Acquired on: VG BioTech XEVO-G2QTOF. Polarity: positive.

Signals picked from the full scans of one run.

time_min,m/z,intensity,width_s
5.37,219.175,1.2e3,3
5.37,147.116,7.1e2,3
5.38,1318.512,6.9e2,2
5.38,529.182,9.6e2,1
5.38,1337.567,5.5e2,1
5.38,1069.473,6.5e2,1
5.38,1005.518,6.3e2,1
5.38,1123.476,6.1e2,0
5.38,432.219,6.0e2,1
5.38,433.225,5.8e2,3
5.38,1104.469,7.0e2,1
5.39,1148.432,6.7e2,3
5.39,567.217,1.0e3,2
5.39,530.189,6.3e2,3
5.39,1319.185,6.1e2,1
5.39,1201.941,5.5e2,1
5.39,1318.826,6.5e2,1
5.39,1049.464,1.8e3,2
5.39,1288.675,1.6e3,1
5.39,1067.478,1.5e3,1
5.39,413.210,1.0e3,1
5.39,1129.413,6.3e2,2
5.40,432.224,9.7e2,3
5.40,171.088,6.3e2,1
5.40,529.189,1.9e3,3
5.40,483.223,1.8e3,2
5.40,1147.413,9.7e2,2
5.40,235.168,8.6e2,2
5.40,1251.611,6.4e2,1
5.40,1124.526,6.2e2,2
5.40,483.216,1.6e3,1
5.40,1105.500,1.4e3,1
5.40,689.368,1.1e3,1
5.40,1167.431,1.1e3,1
5.40,435.254,8.8e2,1
5.40,413.219,7.6e2,1
5.40,1006.512,7.2e2,2
5.40,425.298,6.3e2,1
5.40,1049.451,2.0e3,3
5.40,1023.553,6.0e2,1
5.40,1152.960,7.7e2,1
5.40,1069.462,7.4e2,1
5.40,1492.549,5.8e2,1
5.41,551.231,1.6e3,5
5.41,1313.572,1.2e3,2
5.41,1335.612,1.0e3,1
5.41,1314.592,9.3e2,1
5.41,586.235,9.3e2,1
5.41,784.413,9.1e2,3
5.41,231.047,5.4e2,2
5.41,1205.444,1.1e3,2
5.41,235.170,1.0e3,1
5.41,1233.617,1.0e3,2
5.41,1119.575,9.4e2,1
5.41,1041.525,8.1e2,1
5.41,987.502,7.7e2,3
5.41,1331.572,6.9e2,2
5.41,1453.074,6.0e2,1
5.41,1315.571,5.6e2,1
5.41,255.211,1.4e3,4
5.41,1332.597,7.9e2,2
5.41,770.401,7.3e2,1
5.41,483.311,7.1e2,1
5.41,187.096,6.8e2,2
5.41,503.211,5.6e2,2
5.41,1352.605,1.4e3,3
5.41,1271.627,1.2e3,1
5.41,425.303,1.1e3,1
5.41,1101.543,8.6e2,3
5.41,1152.474,8.4e2,1
5.41,534.223,7.3e2,3
5.41,1193.953,5.7e2,0
5.41,171.093,1.1e3,1
5.41,567.222,9.3e2,2
5.41,1313.556,9.2e2,1
5.41,1335.591,7.2e2,1
5.41,1169.461,5.8e2,1
5.42,1119.553,1.6e3,3
5.42,459.314,8.8e2,2
5.42,1371.605,8.6e2,3
5.42,1331.592,8.3e2,3
5.42,719.315,6.9e2,1
5.42,770.385,6.2e2,2
5.42,785.415,6.1e2,2
5.42,1253.635,5.8e2,1
5.42,710.369,5.5e2,2
5.42,435.254,1.1e3,4
5.42,1313.596,1.0e3,1
5.42,671.344,1.0e3,2
5.42,1192.930,7.9e2,1
5.42,1352.571,6.1e2,1
5.42,1185.458,1.3e3,1
5.42,253.194,1.0e3,1
5.42,1147.434,9.2e2,1
5.42,1069.476,7.2e2,1
5.42,1053.488,7.0e2,3
5.42,1102.548,6.8e2,1
5.42,1290.668,6.5e2,1
5.42,1167.443,1.6e3,1
5.42,1206.450,6.8e2,0
5.42,1332.577,6.6e2,2
5.42,1005.531,1.2e3,1
5.42,413.214,9.9e2,3
5.42,1493.580,8.1e2,1
5.42,408.264,7.9e2,1
5.42,567.206,7.5e2,0
5.42,1462.587,6.8e2,1
5.42,1453.098,5.5e2,1
5.43,425.295,1.1e3,2
5.43,534.230,7.8e2,1
5.43,406.282,7.5e2,3
5.43,1252.633,1.1e3,3
5.43,1120.552,1.0e3,3
5.43,365.143,9.6e2,1
5.43,1167.465,9.6e2,1
5.43,1106.481,8.1e2,1
5.43,1186.453,7.7e2,2
5.43,273.221,6.9e2,2
5.43,1336.608,1.1e3,1
5.43,502.324,9.6e2,2
5.43,231.052,8.1e2,3
5.43,1371.590,5.5e2,1
5.43,1152.448,7.9e2,1
5.43,409.167,7.2e2,2
5.43,1050.473,6.9e2,1
5.43,1202.938,6.1e2,1
5.43,483.306,6.1e2,2
5.43,987.512,8.4e2,1
5.43,1088.479,6.9e2,4
5.43,283.204,6.5e2,1
5.43,379.121,6.1e2,2
5.43,1161.993,5.8e2,2
5.44,1023.529,1.4e3,7
5.44,1006.519,1.0e3,4
5.44,1371.625,7.2e2,1
5.44,784.397,5.6e2,1
5.44,453.265,1.2e3,4
5.44,1335.611,1.1e3,1
5.44,1462.092,8.9e2,1
5.44,483.315,8.3e2,1
5.44,1143.963,6.5e2,2
5.44,770.392,6.1e2,1
5.44,1005.533,9.7e2,1
5.44,1089.502,8.6e2,2
5.44,311.201,6.9e2,1
5.44,1271.684,6.0e2,1
5.44,1071.497,1.6e3,3
5.44,750.368,7.0e2,1
5.44,300.167,6.4e2,1
5.44,671.334,5.6e2,1
5.44,586.225,1.6e3,3
5.44,151.075,1.3e3,8
5.44,567.215,1.2e3,2
5.44,1042.543,9.9e2,3
5.44,1462.608,9.2e2,1
5.44,750.389,6.3e2,1
5.44,201.166,5.9e2,1
5.44,283.209,5.7e2,1
5.44,281.155,1.1e3,1
5.44,1024.534,1.0e3,1
5.44,409.174,7.3e2,1
5.44,379.124,5.9e2,1
5.44,1463.108,5.6e2,2
5.45,143.070,9.5e2,5
5.45,1454.086,9.4e2,2
5.45,935.406,6.6e2,1
5.45,1170.472,6.6e2,1
5.45,1162.975,5.8e2,2
5.45,1072.505,9.4e2,4
5.45,95.085,7.9e2,3
5.45,1167.435,2.0e3,2
5.45,1493.566,1.1e3,6
5.45,1106.501,9.1e2,2
5.45,1041.516,7.1e2,1
5.45,318.178,6.4e2,6
5.45,751.313,5.8e2,3
5.45,1124.529,9.3e2,1
5.45,365.140,8.0e2,3
5.45,300.171,7.1e2,5
5.45,1336.636,5.7e2,1
5.45,566.227,1.1e3,1
5.45,1024.521,6.4e2,1
5.46,1453.084,1.2e3,5
5.46,171.096,1.2e3,1
5.46,1192.432,9.9e2,1
5.46,534.226,7.1e2,1
5.46,1454.584,6.7e2,1
5.46,267.176,5.6e2,2
5.46,125.060,8.9e2,3
5.46,1151.454,7.8e2,2
5.46,1168.444,7.2e2,6
5.46,487.257,1.4e3,1
5.46,1187.475,5.7e2,1
5.46,1167.478,5.4e2,1
5.46,1144.451,5.4e2,2
5.46,1152.469,1.9e3,4
5.46,1068.469,1.7e3,4
5.46,1493.063,1.0e3,6
5.46,1452.582,8.5e2,4
5.46,1370.645,8.2e2,1
5.46,1143.477,5.9e2,1
5.46,1192.955,1.7e3,4
5.46,451.240,8.1e2,1
5.46,567.227,7.8e2,2
5.46,1183.959,7.3e2,1
5.46,1194.451,6.6e2,3
5.46,1007.522,5.6e2,2
5.46,1413.613,5.4e2,1
5.47,1124.509,1.6e3,3
5.47,1041.543,1.5e3,7
5.47,126.099,1.3e3,10
5.47,1162.480,9.9e2,2
5.47,1053.472,6.7e2,2
5.47,219.175,6.6e2,2
5.47,1462.086,1.0e3,2
5.47,1492.562,6.8e2,3
5.47,501.325,1.0e3,3
5.47,413.209,8.2e2,2
5.47,1444.582,7.3e2,5
5.47,1124.537,6.9e2,1
5.47,1119.536,7.3e2,1
5.47,505.271,1.5e3,5
5.47,281.154,1.0e3,3
5.47,1206.462,7.1e2,3
5.47,1089.512,7.1e2,1
5.47,1153.966,6.6e2,2
5.47,1169.451,6.2e2,2
5.47,586.246,5.4e2,2
5.47,548.204,1.9e3,5
5.47,1005.518,1.5e3,4
5.47,1351.591,9.4e2,2
5.47,379.120,7.0e2,3
5.47,1444.076,6.7e2,2
5.47,1288.628,6.0e2,1
5.47,1147.414,5.7e2,1
5.48,1192.452,1.6e3,4
5.48,1453.586,1.3e3,3
5.48,451.245,7.7e2,3
5.48,1493.543,6.6e2,1
5.48,1042.561,6.5e2,2
5.48,1042.530,6.5e2,1
5.48,576.290,5.8e2,1
5.48,768.383,1.7e3,1
5.48,533.230,1.0e3,1
5.48,987.510,8.5e2,3
5.48,1161.477,1.1e3,5
5.48,1186.439,6.1e2,2
5.48,586.226,1.8e3,2
5.48,1462.104,1.0e3,1
5.48,738.328,5.8e2,1
5.48,1071.512,5.8e2,1
5.48,1143.465,5.5e2,3
5.48,1152.980,1.6e3,3
5.48,1494.063,7.9e2,2
5.48,1463.087,7.9e2,3
5.48,1162.980,6.0e2,3
5.49,575.288,1.7e3,2
5.49,201.164,9.0e2,4
5.49,1193.574,7.8e2,1
5.49,1452.563,6.8e2,1
5.49,1197.494,6.6e2,1
5.49,1186.471,6.3e2,1
5.49,593.301,1.5e3,3
5.49,1124.507,1.3e3,5
5.49,1192.950,1.7e3,5
5.49,1350.628,8.0e2,1
5.49,1024.538,8.3e2,2
5.50,443.314,1.9e3,3
5.50,1193.557,1.8e3,2
5.50,171.092,1.0e3,7
5.50,406.205,9.8e2,2
5.50,1107.509,9.0e2,2
5.50,1162.477,8.8e2,2
5.50,1042.547,8.2e2,1
5.50,203.178,7.9e2,1
5.50,1462.605,7.8e2,1
5.50,737.346,7.2e2,1
5.50,576.286,6.7e2,1
5.50,594.296,6.5e2,2
5.50,1202.983,6.3e2,1
5.50,107.085,1.3e3,11
5.50,1124.488,1.0e3,1
5.50,1129.403,7.8e2,1
5.50,1088.493,6.9e2,1
5.50,1369.589,6.5e2,1
5.50,425.304,1.6e3,4
5.50,1152.968,1.2e3,1
5.50,407.293,1.1e3,3
5.50,398.136,8.4e2,6
5.50,1192.976,7.4e2,1
5.50,529.190,1.2e3,6
5.50,1049.449,7.7e2,1
5.50,1348.565,6.7e2,2
5.50,205.070,6.7e2,2
5.50,869.460,6.4e2,2
5.50,1285.647,1.1e3,1
5.50,413.214,8.1e2,2
5.50,935.401,7.2e2,4
5.51,451.250,6.3e2,1
5.51,1348.613,5.4e2,3
5.51,1031.489,8.7e2,2
5.51,1368.583,1.3e3,1
5.51,1268.650,6.3e2,2
5.51,432.226,6.1e2,5
5.51,1129.416,5.7e2,1
5.51,1267.624,1.2e3,2
5.51,1453.585,9.8e2,4
5.51,575.284,8.7e2,1
5.51,1153.483,7.9e2,0
5.51,1347.585,1.8e3,3
5.51,766.385,1.5e3,1
5.51,1183.946,7.3e2,8
5.51,1143.974,6.6e2,4
5.51,1286.615,6.3e2,1
5.51,442.310,6.1e2,1
5.51,215.179,5.8e2,2
5.52,1268.624,9.2e2,3
5.52,1492.566,5.6e2,2
5.52,1205.445,1.4e3,2
5.52,1087.470,1.4e3,0
5.52,1349.585,1.2e3,1
5.52,1152.952,8.0e2,1
5.52,1186.461,6.8e2,2
5.52,766.375,2.0e3,1
5.52,586.232,1.4e3,1
5.52,1285.628,1.0e3,2
5.52,1462.091,1.0e3,3
5.52,1286.657,6.3e2,1
5.52,1153.988,5.8e2,1
5.52,1167.431,1.2e3,4
5.52,1031.492,6.3e2,0
5.52,1042.532,5.6e2,2
5.52,421.272,1.4e3,3
5.52,281.157,7.4e2,2
5.53,1367.635,1.2e3,1
5.53,1462.070,6.7e2,1
5.53,451.247,6.4e2,1
5.53,1453.611,5.8e2,1
5.53,1367.599,1.9e3,1
5.53,1153.466,7.7e2,2
5.53,618.257,5.6e2,2
5.53,1162.483,9.0e2,2
5.53,1023.539,8.2e2,2
5.54,443.309,5.7e2,1
5.54,1192.450,1.4e3,3
5.54,1205.477,1.1e3,1
5.54,1452.599,5.5e2,1
5.54,1106.516,8.8e2,1
5.54,1005.513,8.2e2,1
5.54,1193.947,8.1e2,3
5.54,423.286,7.0e2,2
5.54,281.152,6.8e2,2
5.55,1205.462,1.5e3,2
5.55,1348.577,5.9e2,0
5.55,1087.488,1.2e3,2
5.55,201.165,6.9e2,1
5.55,1143.463,6.2e2,1
5.55,1493.577,6.9e2,1
5.55,425.303,6.0e2,1
5.55,575.289,9.8e2,3
5.55,1185.436,8.7e2,2
5.55,586.238,6.6e2,1
5.55,567.207,5.6e2,3
5.56,556.269,8.0e2,1
5.56,1365.578,7.6e2,1
5.56,433.231,5.8e2,1
5.56,1152.457,5.5e2,2
5.56,505.268,1.1e3,1
5.56,1152.977,6.3e2,1
5.56,1166.466,9.1e2,1
5.56,556.276,7.0e2,3
5.56,1166.404,5.9e2,1
5.56,255.212,5.8e2,3
5.56,1366.568,5.6e2,1
5.56,1041.535,5.5e2,2
5.57,1201.939,6.7e2,2
5.57,1153.463,6.6e2,1
5.57,566.223,1.3e3,1
5.57,1067.458,8.8e2,1
5.57,1365.610,6.7e2,1
5.57,231.049,6.4e2,1
5.57,1123.538,6.3e2,1
5.57,1105.522,5.5e2,1
5.57,275.201,1.8e3,3
5.57,425.310,5.9e2,2
5.57,299.157,7.6e2,1
5.57,548.194,6.1e2,3
5.57,1185.451,5.5e2,1
5.58,625.264,9.6e2,1
5.58,171.092,7.1e2,1
5.58,574.273,5.8e2,1
5.58,219.174,5.7e2,2
5.58,1201.982,5.7e2,1
5.58,469.273,7.2e2,1
5.59,625.249,1.1e3,1
5.59,171.096,7.6e2,1
5.59,639.188,7.3e2,5
5.59,469.253,2.0e3,3
5.59,547.207,1.8e3,1
5.59,451.247,1.4e3,1
